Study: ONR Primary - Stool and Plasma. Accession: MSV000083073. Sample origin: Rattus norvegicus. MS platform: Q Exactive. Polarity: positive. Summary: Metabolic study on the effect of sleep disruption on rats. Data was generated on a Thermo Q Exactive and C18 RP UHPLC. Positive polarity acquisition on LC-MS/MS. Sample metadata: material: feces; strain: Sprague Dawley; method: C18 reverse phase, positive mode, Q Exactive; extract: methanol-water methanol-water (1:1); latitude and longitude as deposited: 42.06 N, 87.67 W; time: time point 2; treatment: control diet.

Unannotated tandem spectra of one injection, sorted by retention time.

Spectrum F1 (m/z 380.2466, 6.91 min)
strong (>30%): 339.2205 357.2300
medium (5-30%): 321.2109 340.2247 375.2408
weak (<5%): 377.1223

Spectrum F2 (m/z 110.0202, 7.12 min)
strong (>30%): 87.0045
medium (5-30%): 67.0549 69.0706 72.9377 88.0047 96.0098 97.0099
weak (<5%): 77.9993 81.0704 90.9480

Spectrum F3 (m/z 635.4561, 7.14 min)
strong (>30%): 337.2039 355.2154
medium (5-30%): 139.0775 321.8978 333.1126 338.2060 373.2250 382.7572 635.4554
weak (<5%): 142.1679

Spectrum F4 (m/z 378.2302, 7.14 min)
strong (>30%): 337.2043 355.2151
medium (5-30%): 338.2078 356.2182 373.2266 378.2318
weak (<5%): 59.0802 80.9190 218.2652

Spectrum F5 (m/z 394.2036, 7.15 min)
strong (>30%): 371.1872
medium (5-30%): 80.0984 160.1140 164.9427 267.0211 351.1617 353.1767 369.1730 372.1910 394.2007
weak (<5%): 50.9080

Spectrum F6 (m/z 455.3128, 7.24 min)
strong (>30%): 455.3101
medium (5-30%): 109.9199 135.1162 355.2613 377.4545 436.9792
weak (<5%): 95.0863

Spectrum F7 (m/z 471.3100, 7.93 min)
strong (>30%): 471.3076
medium (5-30%): 80.9484 91.8699 275.8425 341.7169 410.1218

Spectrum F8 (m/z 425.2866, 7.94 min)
strong (>30%): 425.2873
medium (5-30%): 65.0984 120.9852
weak (<5%): 51.9150

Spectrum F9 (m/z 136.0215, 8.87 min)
strong (>30%): 136.0216
medium (5-30%): 109.0760 116.0750

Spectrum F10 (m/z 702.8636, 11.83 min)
strong (>30%): 90.9772 158.9641 226.9516
medium (5-30%): 362.9250
weak (<5%): 169.0987 186.0111 225.8318 396.8998 565.1909

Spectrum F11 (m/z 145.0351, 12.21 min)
strong (>30%): 122.0194
medium (5-30%): 84.9602 97.0080 121.9664
weak (<5%): 102.9707 145.0352
